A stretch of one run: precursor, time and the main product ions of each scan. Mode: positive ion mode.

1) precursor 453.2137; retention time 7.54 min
ms2 = {80.9472: 131, 99.0817: 133, 171.0108: 113, 233.0709: 152, 273.0896: 77, 281.0917: 79, 303.0593: 72, 320.0704: 87, 321.1201: 504, 341.9424: 96, 351.1420: 78, 374.8441: 98, 379.1302: 180, 389.1793: 289, 393.2054: 85, 395.2251: 96, 407.1743: 116, 421.1373: 69, 421.2024: 999, 432.1262: 133, 435.1792: 285, 435.2131: 231}

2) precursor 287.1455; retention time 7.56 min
ms2 = {83.0080: 96, 84.9611: 85, 89.0565: 64, 114.0889: 47, 119.0825: 59, 140.8576: 15, 160.9142: 47, 165.0504: 66, 180.9135: 34, 181.0872: 32, 193.0768: 21, 222.9120: 57, 222.9347: 62, 222.9576: 67, 223.8582: 27, 224.9140: 40, 248.9132: 23, 250.9036: 192, 250.9383: 143, 254.9308: 37, 269.9137: 91, 287.1448: 999}

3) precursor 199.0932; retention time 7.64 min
ms2 = {62.9663: 68, 73.0430: 344, 84.9574: 344, 88.9538: 317, 120.9506: 761, 120.9787: 54, 125.0956: 61, 131.8340: 72, 134.9547: 214, 136.9359: 402, 136.9816: 722, 138.9593: 268, 142.9511: 165, 148.9478: 264, 150.9610: 771, 151.0023: 103, 154.9480: 140, 166.8881: 56, 166.9374: 66, 166.9581: 858, 167.0411: 214, 199.0926: 999}

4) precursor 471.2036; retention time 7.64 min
ms2 = {98.0322: 304, 111.0411: 650, 125.0579: 273, 128.0372: 305, 140.0784: 247, 155.0670: 372, 156.0713: 241, 159.0256: 312, 183.0961: 296, 186.0882: 358, 200.1020: 999, 227.1215: 303, 229.0996: 233, 243.1223: 544, 273.1283: 302, 305.1565: 780, 333.1466: 349, 335.1631: 236, 363.1576: 295, 401.1725: 241, 453.1924: 899, 471.2010: 699}

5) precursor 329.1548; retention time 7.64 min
ms2 = {83.0106: 139, 122.0331: 254, 123.0365: 310, 125.0209: 388, 125.0779: 199, 137.0564: 999, 138.0630: 243, 139.0327: 306, 145.0025: 180, 150.0502: 203, 181.0154: 150, 183.0596: 525, 193.1306: 155, 197.0779: 390, 214.9385: 256, 235.0765: 164, 246.8889: 140, 260.9482: 152, 261.1464: 186, 261.8429: 161, 284.8418: 203, 292.9181: 265}

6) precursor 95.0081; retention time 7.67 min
ms2 = {76.9962: 208, 77.0424: 11, 92.9893: 106, 92.9991: 25, 93.1187: 6, 95.0086: 999}

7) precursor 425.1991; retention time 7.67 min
ms2 = {88.0751: 20, 109.0642: 35, 126.0646: 25, 157.0463: 37, 201.0734: 22, 215.0863: 77, 227.1197: 21, 278.9741: 44, 293.0980: 29, 316.9556: 23, 317.1507: 20, 327.1638: 34, 331.1719: 48, 349.1852: 39, 368.8486: 32, 375.1621: 48, 377.1765: 999, 378.1768: 29, 379.1954: 52, 392.1952: 33, 393.1961: 227, 407.1876: 320}

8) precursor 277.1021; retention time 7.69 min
ms2 = {55.0164: 511, 81.9494: 207, 84.9607: 266, 109.0968: 328, 115.0059: 883, 120.0822: 257, 140.9151: 562, 165.0171: 446, 173.0471: 307, 181.0170: 341, 188.9955: 652, 191.0738: 208, 195.0042: 395, 198.9353: 301, 212.9031: 211, 227.9119: 240, 229.8898: 389, 230.9179: 316, 231.0912: 999, 236.8907: 191, 245.1293: 300, 277.0992: 409}

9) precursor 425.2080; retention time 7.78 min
ms2 = {67.0559: 61, 171.0287: 53, 189.0457: 95, 199.0964: 44, 203.0567: 47, 215.0715: 67, 233.0683: 141, 255.1503: 60, 262.0869: 45, 273.1280: 100, 277.0941: 43, 289.1284: 45, 317.1226: 81, 317.1516: 89, 321.1193: 57, 361.1791: 60, 375.1619: 127, 377.1773: 190, 392.1986: 68, 393.1964: 465, 407.1862: 999, 408.1921: 44}

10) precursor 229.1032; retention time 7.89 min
ms2 = {58.0649: 163, 118.9224: 105, 124.9909: 102, 125.0059: 31, 148.9694: 194, 149.0232: 15, 164.9811: 84, 178.9689: 67, 180.9923: 41, 182.9709: 145, 184.9104: 40, 192.9353: 152, 192.9894: 83, 193.2215: 26, 196.8565: 103, 196.9483: 68, 196.9881: 40, 210.9978: 86, 229.1043: 999}

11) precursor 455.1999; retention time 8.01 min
ms2 = {127.0133: 72, 145.0144: 149, 189.0427: 330, 215.0512: 57, 221.0961: 69, 233.0674: 570, 259.0819: 57, 275.1071: 42, 277.0962: 158, 286.7918: 43, 318.3077: 67, 319.1305: 153, 321.1209: 55, 322.1151: 67, 361.1443: 164, 365.1459: 160, 377.1591: 44, 391.1742: 64, 407.1878: 122, 409.1693: 67, 437.1761: 999, 438.1801: 61}

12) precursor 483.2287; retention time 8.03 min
ms2 = {139.0369: 50, 183.0559: 42, 202.0787: 32, 225.0389: 36, 234.0688: 36, 245.0980: 35, 297.1328: 48, 303.1381: 39, 318.1268: 93, 320.0464: 91, 333.1483: 53, 377.1773: 37, 385.0864: 28, 393.1934: 28, 401.8563: 27, 419.2041: 87, 421.2024: 317, 435.1928: 40, 437.2208: 116, 438.2337: 34, 451.2034: 90, 465.2122: 999}

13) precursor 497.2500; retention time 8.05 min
ms2 = {79.0519: 34, 133.0762: 30, 184.0715: 18, 199.0907: 20, 287.1112: 36, 303.0953: 17, 317.1178: 31, 321.1191: 33, 321.1357: 30, 365.1486: 102, 377.1653: 35, 417.4391: 36, 421.2129: 24, 433.1970: 27, 434.2019: 19, 442.6945: 24, 451.1846: 59, 465.2290: 107, 479.1969: 36, 479.2420: 32, 482.4448: 31, 497.2543: 999}

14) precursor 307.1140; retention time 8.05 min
ms2 = {80.9472: 94, 83.0079: 161, 84.0112: 189, 84.9585: 131, 87.0419: 739, 98.9756: 95, 142.0523: 161, 155.0631: 87, 156.0676: 330, 168.0343: 115, 193.0817: 141, 198.8770: 120, 201.0035: 117, 215.0870: 202, 224.9879: 316, 226.9011: 267, 262.1996: 101, 262.8633: 141, 274.9614: 106, 281.0842: 150, 289.1067: 161, 307.1139: 999}

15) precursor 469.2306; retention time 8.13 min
ms2 = {129.0928: 38, 144.0627: 40, 202.0759: 42, 213.1008: 37, 215.0870: 41, 267.0799: 32, 273.0880: 44, 321.1630: 36, 343.1904: 36, 375.2031: 39, 383.8191: 32, 393.2110: 50, 408.1570: 63, 410.1120: 33, 413.6852: 77, 419.1914: 36, 421.2015: 999, 422.2054: 55, 423.2129: 82, 436.2173: 50, 437.2183: 87, 451.2125: 440}

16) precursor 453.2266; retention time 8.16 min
ms2 = {136.9257: 19, 142.0603: 10, 145.0122: 13, 163.0869: 29, 206.8940: 12, 217.0991: 14, 259.1118: 56, 273.0911: 18, 309.1249: 12, 323.1353: 15, 333.1487: 25, 345.1110: 22, 366.1454: 12, 377.1748: 146, 379.1549: 13, 389.1747: 11, 408.2215: 14, 420.2013: 11, 421.1992: 9, 435.2185: 161, 436.2226: 9, 453.2289: 999}

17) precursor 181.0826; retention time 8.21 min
ms2 = {56.9627: 27, 72.9864: 57, 83.0581: 42, 84.9598: 999, 84.9850: 28, 88.9545: 65, 91.0525: 87, 93.0122: 140, 116.9793: 210, 118.9525: 72, 121.0091: 132, 122.9704: 54, 130.9868: 62, 132.9544: 73, 133.0025: 68, 134.9382: 97, 149.9198: 58, 150.9643: 51, 152.9026: 62, 152.9993: 60, 162.9392: 56, 163.0562: 59}

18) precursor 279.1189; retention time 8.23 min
ms2 = {69.0714: 70, 103.0525: 62, 120.0796: 420, 121.0628: 132, 125.0579: 93, 145.0196: 60, 157.0333: 63, 170.9245: 104, 170.9946: 65, 172.8575: 60, 175.9674: 81, 191.1029: 87, 193.9194: 122, 214.9175: 128, 214.9396: 350, 229.1533: 64, 232.9734: 77, 236.0943: 71, 242.9354: 103, 260.9489: 122, 261.1009: 89, 279.1194: 999}

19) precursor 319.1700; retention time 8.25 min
ms2 = {81.0683: 19, 84.9606: 15, 87.0422: 15, 107.0849: 40, 111.0430: 29, 127.0729: 19, 178.0770: 43, 187.0007: 18, 199.0904: 15, 209.0311: 17, 209.0829: 40, 226.8903: 18, 245.0978: 104, 250.9051: 29, 259.1119: 28, 261.1294: 82, 264.9165: 16, 274.2284: 20, 283.9263: 36, 287.1449: 269, 301.9665: 24, 319.1711: 999}

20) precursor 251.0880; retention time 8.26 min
ms2 = {73.0136: 340, 142.9830: 107, 178.8831: 413, 178.9093: 60, 182.9798: 238, 191.8533: 268, 193.0807: 972, 193.2460: 45, 194.0771: 34, 202.9204: 331, 202.9579: 27, 205.9851: 112, 210.1158: 234, 214.8823: 48, 214.9382: 113, 215.9380: 24, 218.9382: 186, 218.9781: 332, 232.8660: 69, 232.9638: 373, 233.1138: 209, 251.0853: 999}

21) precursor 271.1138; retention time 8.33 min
ms2 = {57.0312: 806, 80.0234: 334, 83.0103: 388, 84.9581: 738, 125.0214: 578, 132.9035: 773, 181.0828: 560, 190.9421: 547, 195.0669: 331, 197.0719: 999, 202.9119: 661, 202.9495: 777, 206.8938: 267, 211.0938: 611, 220.9330: 985, 222.0793: 731, 224.9158: 523, 225.0784: 817, 235.2022: 703, 238.9652: 620, 239.1213: 309, 252.9038: 289}

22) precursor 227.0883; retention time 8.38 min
ms2 = {84.9611: 624, 84.9881: 47, 95.0503: 239, 95.0683: 39, 101.0077: 416, 135.0013: 107, 147.0235: 131, 172.9646: 314, 172.9881: 47, 182.9759: 173, 191.0462: 136, 194.9312: 127, 195.0930: 147, 227.0880: 999}

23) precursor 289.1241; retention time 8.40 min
ms2 = {217.1052: 192, 218.8837: 9, 242.8357: 33, 252.9042: 19, 257.1336: 42, 257.2444: 30, 261.0879: 45, 289.1248: 999}

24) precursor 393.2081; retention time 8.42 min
ms2 = {153.0162: 32, 198.9632: 48, 211.0232: 57, 231.0815: 56, 243.1067: 12, 247.0875: 39, 259.1116: 37, 275.1100: 41, 276.0589: 24, 284.8765: 25, 289.1204: 130, 289.2221: 11, 289.8768: 13, 299.1202: 15, 300.8967: 26, 315.0768: 29, 325.3073: 39, 329.1459: 115, 342.8600: 29, 361.1814: 562, 375.1282: 29, 393.2064: 999}

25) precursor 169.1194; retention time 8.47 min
ms2 = {56.9653: 86, 79.0530: 251, 82.0685: 105, 84.9590: 106, 90.9475: 465, 90.9968: 16, 103.0141: 541, 108.9665: 67, 109.0642: 432, 110.9531: 362, 110.9977: 16, 118.9213: 545, 118.9585: 161, 119.0078: 476, 122.9476: 89, 133.0225: 389, 133.0497: 64, 133.0777: 16, 136.9325: 999, 137.8667: 50, 151.0329: 287, 169.1190: 96}

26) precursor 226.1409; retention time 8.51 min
ms2 = {80.0112: 117, 84.9594: 446, 84.9913: 12, 87.0408: 261, 100.1101: 104, 101.0027: 217, 147.9357: 452, 150.9632: 30, 152.9557: 26, 166.9572: 38, 172.8980: 295, 172.9489: 14, 176.0363: 72, 194.1145: 999, 194.1575: 13, 194.8492: 31, 194.9312: 114, 208.0625: 266}

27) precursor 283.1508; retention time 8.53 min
ms2 = {59.0492: 161, 71.0481: 58, 99.0787: 411, 139.0695: 288, 169.0438: 155, 176.9570: 110, 177.0925: 171, 177.1269: 154, 195.1362: 208, 203.1110: 146, 204.8999: 107, 209.0744: 256, 214.9366: 199, 228.9574: 216, 235.0517: 142, 250.9659: 136, 251.8771: 75, 265.0643: 41, 265.1034: 414, 265.1349: 85, 277.0977: 144, 283.1509: 999}

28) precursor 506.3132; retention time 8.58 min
ms2 = {73.0276: 37, 73.0639: 89, 86.9973: 36, 87.0440: 999, 89.0582: 329, 95.0470: 44, 113.0582: 115, 129.0995: 36, 131.0661: 65, 133.0867: 195, 139.0722: 73, 157.0871: 44, 159.0993: 38, 161.1174: 34, 177.1089: 65, 201.1117: 35, 221.1370: 36, 266.1629: 49, 267.1745: 31, 353.6529: 40, 406.2165: 45, 460.9733: 32}

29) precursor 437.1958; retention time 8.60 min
ms2 = {96.0527: 114, 111.0375: 277, 126.0271: 123, 127.0727: 156, 136.9304: 147, 140.0456: 351, 184.1040: 152, 185.0752: 126, 214.0818: 185, 214.1172: 127, 215.0854: 250, 245.0990: 125, 271.1501: 294, 289.1267: 380, 315.1349: 464, 331.1275: 167, 361.1405: 269, 389.1707: 165, 405.2039: 448, 406.2065: 178, 419.1873: 185, 437.1990: 999}

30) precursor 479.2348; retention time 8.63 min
ms2 = {95.0478: 512, 112.0835: 999, 169.0883: 208, 200.0238: 218, 267.0861: 429, 301.1612: 197, 303.1136: 529, 304.3781: 132, 317.1442: 135, 344.1724: 451, 365.1462: 283, 393.1912: 503, 394.2239: 153, 403.1949: 144, 407.1903: 415, 407.2137: 820, 410.2774: 447, 417.0700: 132, 438.6830: 222, 447.1931: 320, 447.2154: 262}

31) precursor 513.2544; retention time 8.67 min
ms2 = {69.0674: 36, 102.0541: 37, 117.0667: 55, 131.0693: 50, 141.0853: 97, 155.0468: 53, 179.1049: 39, 185.0687: 59, 189.0406: 134, 246.0882: 65, 274.1194: 37, 275.1092: 51, 277.0991: 89, 289.1175: 39, 299.1533: 54, 333.1488: 97, 345.1445: 54, 391.1754: 68, 437.1835: 41, 449.2354: 104, 481.2477: 61, 495.2387: 999}

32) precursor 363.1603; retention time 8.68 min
ms2 = {125.0540: 59, 141.0513: 121, 149.0193: 83, 181.0817: 25, 214.9151: 29, 233.0371: 46, 266.9142: 55, 273.1290: 48, 286.9830: 46, 287.1444: 84, 289.1222: 41, 299.0316: 44, 302.8859: 82, 305.9247: 25, 317.1532: 38, 325.8989: 29, 327.0670: 27, 331.1708: 120, 333.1506: 849, 333.9427: 43, 361.1447: 434, 363.1627: 999}

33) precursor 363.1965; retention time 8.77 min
ms2 = {74.0574: 26, 80.9432: 19, 107.0819: 20, 170.9164: 20, 188.0952: 33, 197.0802: 38, 274.0356: 20, 278.8679: 42, 278.9427: 16, 284.8463: 27, 292.9118: 38, 294.8988: 18, 305.1566: 119, 310.8809: 18, 315.1403: 73, 316.8995: 21, 331.1351: 91, 331.1734: 152, 333.1474: 77, 345.2061: 25, 361.1422: 43, 363.1970: 999}

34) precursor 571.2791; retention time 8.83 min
ms2 = {67.0508: 20, 99.0427: 50, 142.0941: 30, 457.7574: 55, 525.2706: 26, 557.2311: 62, 560.2241: 63, 562.2577: 62, 563.4461: 62, 563.8425: 62, 566.7603: 53, 568.1603: 125, 568.2269: 117, 568.5086: 64, 568.7855: 29, 568.9587: 125, 569.0781: 20, 569.1682: 65, 569.2762: 65, 569.4941: 63, 569.5967: 51, 571.2783: 999}

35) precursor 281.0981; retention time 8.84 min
ms2 = {58.9602: 64, 73.0303: 269, 97.0260: 123, 129.0525: 83, 184.8841: 85, 193.0801: 199, 198.9293: 72, 198.9606: 84, 212.9452: 470, 221.0801: 107, 226.9563: 213, 227.0317: 41, 230.9114: 51, 230.9546: 186, 231.0519: 57, 231.9155: 140, 234.0697: 92, 235.1238: 84, 248.9855: 117, 263.1278: 124, 277.0904: 45, 281.0978: 999}

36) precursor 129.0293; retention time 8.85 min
ms2 = {56.9417: 11, 84.9603: 154, 90.9463: 34, 97.0024: 181, 97.9458: 40, 100.9309: 269, 109.0249: 33, 129.0299: 999}

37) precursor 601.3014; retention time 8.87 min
ms2 = {325.1942: 21, 465.7843: 29, 552.2349: 19, 558.2018: 52, 568.4332: 15, 582.9791: 50, 585.8127: 33, 589.2730: 50, 593.7552: 30, 595.3269: 19, 595.4500: 23, 595.6505: 16, 595.6826: 48, 596.2632: 18, 596.7675: 42, 597.9061: 51, 598.3809: 51, 598.4858: 58, 598.6327: 54, 599.2242: 51, 599.6502: 50, 601.3024: 999}

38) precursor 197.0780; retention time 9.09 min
ms2 = {117.0401: 713, 132.9848: 912, 146.9307: 339, 146.9644: 315, 147.0034: 528, 148.9638: 522, 151.0412: 709, 151.0750: 82, 168.0894: 999, 169.0725: 92, 179.0691: 54}

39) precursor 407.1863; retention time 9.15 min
ms2 = {64.9799: 49, 111.0377: 33, 119.0826: 16, 221.1116: 15, 229.1015: 17, 247.0949: 38, 263.0886: 20, 313.0883: 17, 315.1758: 15, 320.8392: 41, 325.7795: 21, 331.1710: 17, 347.9434: 43, 349.1221: 59, 349.1591: 55, 356.9013: 38, 375.1583: 20, 375.2000: 90, 377.1765: 999, 388.8756: 26, 405.1739: 295, 407.1879: 442}

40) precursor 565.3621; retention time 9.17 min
ms2 = {79.0525: 36, 90.0626: 45, 169.0882: 74, 516.7819: 49, 527.8450: 141, 547.8312: 60, 548.3411: 117, 552.4248: 144, 558.4296: 143, 558.4958: 41, 559.5284: 149, 561.0410: 147, 561.0779: 27, 561.1608: 158, 561.6143: 38, 561.9669: 23, 562.7823: 20, 563.4233: 141, 563.5239: 43, 563.6357: 162, 563.7212: 152, 565.3591: 999}

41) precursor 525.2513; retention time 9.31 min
ms2 = {79.0543: 153, 81.0685: 110, 101.0600: 85, 111.0398: 91, 120.0786: 103, 123.0792: 144, 141.0862: 108, 169.0970: 90, 171.0819: 84, 187.1519: 90, 227.1237: 90, 243.0825: 87, 257.1312: 131, 287.1461: 142, 302.1351: 157, 315.1425: 87, 317.1562: 90, 377.1731: 104, 403.1880: 128, 425.2001: 90, 435.2136: 133, 525.2475: 999}

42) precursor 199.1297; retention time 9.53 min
ms2 = {84.9569: 225, 88.9530: 278, 123.0797: 288, 134.9373: 54, 134.9601: 248, 134.9848: 14, 135.0091: 72, 136.9822: 269, 150.9648: 124, 150.9947: 171, 152.9038: 541, 152.9602: 34, 157.1017: 649, 157.1663: 41, 166.9558: 137, 167.0474: 244, 171.1566: 153, 180.9703: 805, 181.0039: 185, 199.1273: 999}

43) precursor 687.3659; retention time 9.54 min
ms2 = {633.2254: 45, 669.7463: 45, 674.1275: 61, 675.3805: 45, 678.0092: 45, 678.4944: 45, 680.4835: 45, 682.4805: 44, 682.5768: 53, 682.7170: 51, 683.7999: 45, 684.2278: 44, 684.3552: 92, 684.5884: 45, 685.2552: 45, 685.3472: 87, 685.3950: 45, 685.5009: 66, 685.6125: 49, 685.6753: 48, 685.8535: 45, 687.3677: 999}

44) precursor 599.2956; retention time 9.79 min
ms2 = {109.1002: 47, 432.2642: 40, 575.2308: 60, 587.0149: 36, 587.0928: 61, 590.4245: 59, 591.9857: 58, 592.8994: 49, 593.5264: 61, 593.8082: 61, 594.5637: 60, 595.2507: 61, 595.3345: 71, 595.4744: 48, 595.5367: 66, 596.0958: 60, 596.3735: 88, 596.7485: 58, 596.9250: 69, 597.6114: 91, 597.7097: 110, 599.2986: 999}

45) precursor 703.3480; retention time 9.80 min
ms2 = {574.5148: 67, 616.2429: 67, 646.6045: 67, 674.3814: 64, 694.2735: 64, 694.9124: 65, 695.0568: 50, 695.0900: 70, 695.1993: 70, 695.3300: 73, 695.7977: 66, 696.0715: 67, 698.2449: 67, 698.5403: 91, 698.6062: 47, 699.5804: 67, 701.1154: 107, 701.2465: 119, 701.2930: 107, 701.4870: 76, 701.6999: 72, 703.3477: 999}

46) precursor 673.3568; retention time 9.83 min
ms2 = {99.0821: 35, 110.8458: 14, 200.0977: 14, 390.2180: 36, 419.2258: 15, 487.5899: 10, 630.6887: 48, 633.2559: 48, 633.6102: 12, 656.4167: 10, 668.5303: 24, 669.1295: 15, 669.2858: 9, 669.4129: 49, 671.4898: 17, 671.6564: 88, 673.3585: 999}

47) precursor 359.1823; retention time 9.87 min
ms2 = {326.8847: 6, 327.0797: 5, 327.9430: 8, 341.1495: 11, 347.2170: 11, 351.2000: 94, 351.6971: 22, 359.1821: 999}

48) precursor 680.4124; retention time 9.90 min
ms2 = {618.6075: 45, 642.7841: 53, 644.5163: 53, 652.7009: 52, 662.2106: 50, 666.1319: 54, 673.0538: 54, 674.2104: 53, 676.0465: 61, 676.1667: 61, 676.3965: 59, 676.5394: 59, 677.0554: 54, 677.2833: 66, 677.4095: 49, 678.0248: 43, 678.4828: 130, 678.6006: 62, 678.6703: 67, 678.7527: 67, 678.7935: 76, 680.4091: 999}

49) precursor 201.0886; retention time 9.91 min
ms2 = {81.0684: 56, 127.0710: 27, 133.0326: 84, 168.9553: 205, 169.0093: 26, 169.0517: 71, 169.1177: 5, 201.0873: 999}

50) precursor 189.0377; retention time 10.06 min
ms2 = {56.9644: 999, 83.0483: 426, 83.0736: 60, 98.9734: 243, 109.0640: 449, 109.0794: 84, 116.9278: 270, 130.1283: 276, 138.9664: 366, 138.9806: 98, 139.0034: 59, 142.9472: 794, 144.9373: 227, 156.9611: 714, 157.0357: 100, 172.1318: 126, 172.9970: 41}

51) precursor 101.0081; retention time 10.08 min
ms2 = {55.0023: 150, 68.9816: 999, 70.9432: 106}

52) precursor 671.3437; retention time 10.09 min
ms2 = {101.0587: 24, 119.0835: 19, 220.1266: 29, 261.1292: 23, 582.0580: 37, 628.9855: 36, 638.7550: 38, 652.2811: 39, 654.8322: 38, 659.0873: 38, 665.5803: 33, 668.1879: 39, 668.6188: 27, 668.8405: 69, 668.8851: 58, 668.9478: 15, 669.1155: 39, 669.4308: 22, 669.5190: 40, 669.5963: 43, 669.7543: 43, 671.3451: 999}

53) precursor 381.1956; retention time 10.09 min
ms2 = {218.1018: 15, 337.1748: 6, 373.2131: 51, 381.1948: 999}

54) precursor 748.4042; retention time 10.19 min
ms2 = {151.0077: 22, 387.2239: 53, 490.3202: 25, 660.4201: 50, 713.5762: 56, 715.2652: 57, 723.0314: 31, 730.8384: 57, 731.6523: 58, 739.6523: 38, 740.6044: 58, 742.2629: 58, 742.7634: 26, 743.0286: 58, 743.8733: 57, 745.0984: 35, 745.7325: 57, 745.8882: 59, 746.0067: 101, 746.3151: 56, 746.3772: 22, 748.4016: 999}

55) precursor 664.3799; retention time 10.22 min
ms2 = {629.4584: 62, 631.6611: 61, 639.1252: 61, 639.2776: 63, 647.8460: 62, 649.5359: 61, 656.0916: 61, 657.2612: 61, 657.4404: 64, 659.5449: 61, 660.3303: 62, 660.4297: 66, 661.0878: 63, 661.5212: 70, 661.5723: 78, 661.7016: 128, 662.1477: 129, 662.3223: 64, 662.5226: 62, 662.6486: 129, 662.7276: 95, 664.3799: 999}

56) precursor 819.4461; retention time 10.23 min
ms2 = {753.1016: 57, 789.0096: 56, 794.6808: 56, 796.4636: 57, 804.5919: 55, 805.1331: 55, 807.7706: 38, 809.2252: 44, 810.4561: 49, 813.3277: 38, 813.8892: 55, 814.5372: 55, 814.7198: 55, 815.2560: 105, 816.1171: 47, 816.7841: 59, 816.9692: 59, 817.5894: 55, 817.8136: 58, 817.8965: 112, 819.4464: 999}

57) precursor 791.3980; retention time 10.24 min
ms2 = {591.9414: 248, 697.6861: 254, 703.4578: 407, 751.2189: 415, 754.5009: 407, 764.2301: 300, 773.3672: 408, 773.3983: 261, 780.6547: 481, 782.9257: 412, 786.0396: 404, 787.5667: 607, 788.0574: 237, 788.1328: 433, 788.2722: 331, 788.4385: 452, 789.4554: 999, 789.6553: 466, 789.8131: 404}

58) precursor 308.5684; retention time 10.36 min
ms2 = {204.1372: 251, 219.1569: 110, 243.1463: 220, 276.9939: 244, 277.1905: 293, 290.1794: 780, 290.2321: 68, 291.0569: 416, 291.0776: 228, 291.2572: 263, 302.9013: 999, 303.3085: 118, 304.7473: 79}

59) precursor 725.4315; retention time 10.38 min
ms2 = {97.0656: 38, 586.3304: 37, 681.0637: 35, 685.8416: 39, 703.1365: 38, 708.8036: 38, 714.8293: 37, 715.9492: 38, 718.3139: 38, 721.3112: 38, 721.3758: 49, 721.7358: 38, 721.9479: 37, 722.3298: 37, 722.8660: 51, 722.9438: 36, 723.0942: 39, 723.3268: 37, 723.5685: 41, 723.7028: 81, 723.8008: 46, 725.4341: 999}

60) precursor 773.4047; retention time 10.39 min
ms2 = {700.3245: 80, 734.2426: 78, 763.8285: 82, 764.8065: 146, 766.1129: 81, 766.5549: 79, 766.8831: 84, 767.9753: 78, 768.0977: 79, 769.0756: 87, 769.5651: 86, 769.8604: 87, 769.9935: 88, 770.0543: 97, 770.8604: 94, 771.0822: 86, 771.3127: 82, 771.3498: 97, 771.4270: 142, 771.5793: 157, 771.7228: 111, 773.4035: 999}

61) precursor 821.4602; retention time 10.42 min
ms2 = {273.1451: 18, 280.1602: 41, 574.7601: 53, 638.6866: 30, 642.7274: 55, 710.7735: 56, 745.6193: 55, 781.9774: 22, 788.7222: 24, 812.9313: 53, 815.4819: 30, 816.8153: 36, 817.1727: 19, 817.4467: 40, 817.9158: 54, 818.7088: 29, 819.0181: 59, 819.4802: 59, 819.5416: 74, 819.6614: 88, 819.7181: 28, 821.4556: 999}

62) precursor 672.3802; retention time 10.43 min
ms2 = {105.0696: 70, 596.7307: 59, 619.0036: 57, 627.6420: 57, 653.8083: 59, 660.9755: 58, 667.1244: 58, 668.4561: 73, 668.5073: 109, 668.9224: 82, 669.4161: 79, 669.5685: 102, 669.9374: 89, 670.0171: 78, 670.0814: 106, 670.3518: 61, 670.4265: 64, 670.5303: 67, 670.5955: 70, 670.7714: 61, 670.8600: 122, 672.3802: 999}

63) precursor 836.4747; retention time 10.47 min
ms2 = {622.4459: 14, 764.1172: 26, 788.6641: 24, 813.5161: 13, 823.2234: 20, 825.6242: 36, 830.4224: 54, 831.1796: 15, 831.5115: 34, 831.6866: 37, 831.7488: 44, 831.9502: 43, 832.6349: 29, 833.0471: 37, 833.6940: 39, 834.2365: 37, 834.2891: 43, 834.5170: 41, 834.5594: 53, 834.7662: 69, 834.9197: 137, 836.4735: 999}

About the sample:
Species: Mus musculus
Mass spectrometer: 6545 Q-TOF LC/MS
Material: bronchoalveolar lavage fluid
Treatment: ARDS, engineered EVs (IL10)
Extract: chloroform-methanol-water (1:3:1)
Latitude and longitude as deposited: 40.00 N, 83.02 W
Health: ARDS
Project: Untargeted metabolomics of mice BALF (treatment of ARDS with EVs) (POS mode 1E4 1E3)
